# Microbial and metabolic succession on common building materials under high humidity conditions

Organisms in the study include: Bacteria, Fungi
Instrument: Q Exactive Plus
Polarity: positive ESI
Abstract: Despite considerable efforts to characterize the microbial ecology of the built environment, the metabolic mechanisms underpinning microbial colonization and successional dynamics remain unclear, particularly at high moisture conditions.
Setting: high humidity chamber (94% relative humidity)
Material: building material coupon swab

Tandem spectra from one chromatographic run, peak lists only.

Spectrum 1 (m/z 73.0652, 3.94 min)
≤ 15 % | 56.0501
> 15 % | 55.0548	73.0653

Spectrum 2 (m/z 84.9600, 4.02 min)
≤ 15 % | 67.0171	67.0546
> 15 % | 56.9655	84.9600

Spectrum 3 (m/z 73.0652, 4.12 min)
≤ 15 % | 59.0751	60.2642	63.9961
> 15 % | 55.0549	73.0652

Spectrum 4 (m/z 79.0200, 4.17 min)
≤ 15 % | 50.8901	60.9773	61.0111	69.5446	71.2892
> 15 % | 56.9654	63.9983	79.0215

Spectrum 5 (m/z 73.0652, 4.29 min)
≤ 15 % | 60.2718	62.8753	65.8715
> 15 % | 55.0550	56.0501	73.0652

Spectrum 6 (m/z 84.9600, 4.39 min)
≤ 15 % | 67.0547	70.9229
> 15 % | 56.9654	84.9601

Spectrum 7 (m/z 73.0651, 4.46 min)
≤ 15 % | 66.6295
> 15 % | 55.0549	56.0501	56.9653	73.0653

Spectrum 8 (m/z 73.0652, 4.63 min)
≤ 15 % | 51.4971	54.2511	56.0502	56.7420	57.0340	58.2601
> 15 % | 55.0549	56.9654	73.0652

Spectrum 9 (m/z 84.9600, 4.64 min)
≤ 15 % | 57.0340	67.0172	67.0547
> 15 % | 56.9655	84.9600

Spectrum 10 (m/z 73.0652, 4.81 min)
≤ 15 % | 51.7160	54.6459	55.0548	56.0502	56.9655
> 15 % | 73.0652

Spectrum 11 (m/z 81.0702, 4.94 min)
≤ 15 % | 78.0435
> 15 % | 79.0546	81.0702

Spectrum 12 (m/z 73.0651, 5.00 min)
≤ 15 % | 53.4243	55.6437	56.9653	59.8757
> 15 % | 55.0549	56.0501	73.0652

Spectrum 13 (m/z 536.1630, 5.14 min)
≤ 15 % | 51.0168	73.0473	76.0430	167.0548	300.0611	344.9770	364.1328	455.0168	455.7540
> 15 % | 149.0449	281.0509	299.0609

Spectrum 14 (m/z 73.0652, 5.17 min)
≤ 15 % | 55.9923	56.0500
> 15 % | 55.0548	73.0653

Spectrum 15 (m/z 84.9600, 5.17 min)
≤ 15 % | 67.0170
> 15 % | 56.9654	67.0547	84.9601

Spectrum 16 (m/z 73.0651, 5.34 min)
≤ 15 % | 52.4790	55.1060	55.5376	55.5405	56.0501	62.6941
> 15 % | 55.0548	56.9653	73.0652

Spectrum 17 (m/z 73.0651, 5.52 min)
≤ 15 % | 56.9655	60.1093
> 15 % | 55.0549	73.0651

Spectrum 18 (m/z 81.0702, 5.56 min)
≤ 15 % | 56.9654	63.9243
> 15 % | 79.0545	81.0702

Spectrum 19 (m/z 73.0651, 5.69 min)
≤ 15 % | 51.0496	51.5020	54.0332	55.0575	57.3436	59.4986	63.9790
> 15 % | 55.0548	56.0502	56.9654	73.0653

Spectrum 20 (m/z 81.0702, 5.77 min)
≤ 15 % | 70.8763
> 15 % | 79.0547	81.0703

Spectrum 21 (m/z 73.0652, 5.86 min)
≤ 15 % | 53.4495	55.3112	56.0501	56.9655
> 15 % | 55.0548	73.0653

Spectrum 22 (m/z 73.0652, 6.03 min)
≤ 15 % | 50.6381	53.9626	56.9653	58.2158	63.9599	63.9652
> 15 % | 55.0548	73.0653

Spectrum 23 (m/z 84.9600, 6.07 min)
≤ 15 % | 57.0340	67.0547	69.0339
> 15 % | 56.9655	84.9601

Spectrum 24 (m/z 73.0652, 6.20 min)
≤ 15 % | 51.9078	57.3660	59.9695	62.3275	63.2045
> 15 % | 55.0550	56.0499	73.0652

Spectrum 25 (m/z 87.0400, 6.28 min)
≤ 15 % | 79.0180
> 15 % | 56.9654	59.0496	70.0656

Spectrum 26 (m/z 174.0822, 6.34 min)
≤ 15 % | 97.0081	149.0235
> 15 % | 78.9974	106.9920	125.0024	158.0024

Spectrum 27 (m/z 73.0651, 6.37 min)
≤ 15 % | 53.4262	56.0502	56.9653	60.3600	67.2666
> 15 % | 55.0548	73.0652

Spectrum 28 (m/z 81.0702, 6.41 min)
> 15 % | 79.0546	81.0704

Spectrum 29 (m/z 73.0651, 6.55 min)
≤ 15 % | 54.3178	56.0502	56.9653	62.9173	69.4428
> 15 % | 55.0548	73.0653

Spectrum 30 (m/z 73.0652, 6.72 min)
≤ 15 % | 50.3925	51.8858	53.4236
> 15 % | 55.0549	73.0652

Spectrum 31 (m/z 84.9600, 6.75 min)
≤ 15 % | 57.0340	57.0706
> 15 % | 56.9654	67.0547	84.9601

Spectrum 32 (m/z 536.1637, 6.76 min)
≤ 15 % | 57.0061	73.0473	113.9446	167.0554	342.9965	344.9753	470.2379	499.7637
> 15 % | 149.0450	281.0510	299.0608

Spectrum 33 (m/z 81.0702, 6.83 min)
> 15 % | 79.0547	81.0704

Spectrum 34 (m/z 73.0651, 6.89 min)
≤ 15 % | 55.6261	57.0341	58.1471	59.4418	63.0699
> 15 % | 55.0548	73.0652

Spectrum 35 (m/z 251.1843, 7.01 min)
≤ 15 % | 101.0597	120.0568	130.0075	214.9180
> 15 % | 59.0498	149.0228

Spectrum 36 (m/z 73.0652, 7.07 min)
≤ 15 % | 54.6466	56.0501	60.2639	64.1200
> 15 % | 55.0548	73.0653

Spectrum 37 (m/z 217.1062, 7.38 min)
≤ 15 % | 55.0547	67.0545	83.0855	89.0601	95.0854	101.0596	129.0542	129.1271	131.0009	149.0119	176.9837	199.0957
> 15 % | 69.0704	83.0494	111.0440	111.1167	155.0697	173.0804	217.1048

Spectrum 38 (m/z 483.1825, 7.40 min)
≤ 15 % | 85.8985	86.9454	135.1169	145.9705	158.0849	179.0705	190.8085	261.3001	298.2324
> 15 % | 137.0595	139.0387	483.1832

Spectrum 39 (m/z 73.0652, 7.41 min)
≤ 15 % | 55.0549	56.0500	56.4040	57.0704	59.2314	62.7471	65.4923	67.3177
> 15 % | 73.0652

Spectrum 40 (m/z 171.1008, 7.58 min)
≤ 15 % | 55.0549	67.0546	72.0448	81.0702	85.0649	88.9526	89.0713	97.1012	99.0443	111.0446	125.1328	153.1269
> 15 % | 69.0703	71.0495	83.0859	93.0701	95.0860	97.0651	107.0855	109.1013	111.0804	125.0959	130.0076	130.9664	135.1166	143.1060	153.0911	171.0998

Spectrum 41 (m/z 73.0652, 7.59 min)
≤ 15 % | 50.2845	69.6846
> 15 % | 56.0500	73.0651

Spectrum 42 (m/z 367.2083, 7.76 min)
≤ 15 % | 65.9003	67.9894	88.0760	96.0384	111.0439	185.0794	187.9563	203.0914	291.6901
> 15 % | 153.0544	367.2079

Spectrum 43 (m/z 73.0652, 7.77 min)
≤ 15 % | 53.0235	55.0549	56.0501
> 15 % | 73.0652

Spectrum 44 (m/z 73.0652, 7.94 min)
≤ 15 % | 55.0549	57.0347
> 15 % | 56.0501	73.0653

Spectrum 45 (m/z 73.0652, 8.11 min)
≤ 15 % | 57.7264	60.7369
> 15 % | 73.0652

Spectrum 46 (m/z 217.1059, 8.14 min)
≤ 15 % | 55.0548	81.0700	83.0858	89.0598	95.0855	101.0598	119.0851	137.0954	155.1058	199.0956
> 15 % | 67.0548	69.0704	83.0496	109.1012	111.0441	111.1168	155.0697	173.0804	199.1324	217.1050

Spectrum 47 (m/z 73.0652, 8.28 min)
≤ 15 % | 54.8825	64.8612
> 15 % | 56.0501	73.0653

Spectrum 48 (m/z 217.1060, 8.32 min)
≤ 15 % | 55.0547	57.0705	67.0546	73.0652	81.0701	83.0856	89.0598	95.0856	101.0597	107.0489	109.1009	119.0856	129.0544	129.0696	131.0022	199.0959	199.1321
> 15 % | 69.0704	83.0496	111.0439	111.1167	155.0698	173.0804	217.1049

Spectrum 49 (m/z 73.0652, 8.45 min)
≤ 15 % | 50.6380	55.0549	58.8088	69.6372
> 15 % | 53.4198	56.0500	73.0652

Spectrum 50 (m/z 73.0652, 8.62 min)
≤ 15 % | 51.7761	60.2634
> 15 % | 55.0549	56.0500	73.0651

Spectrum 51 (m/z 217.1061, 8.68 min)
≤ 15 % | 67.0546	81.0703	89.0600	91.0545	95.0855	101.0598	109.1010	111.0806	171.1372	199.1324
> 15 % | 55.0548	69.0704	79.0545	83.0494	83.0859	93.0701	97.1013	107.0856	111.0441	111.1169	125.0958	135.0802	153.0905	155.0697	173.0802	217.1048
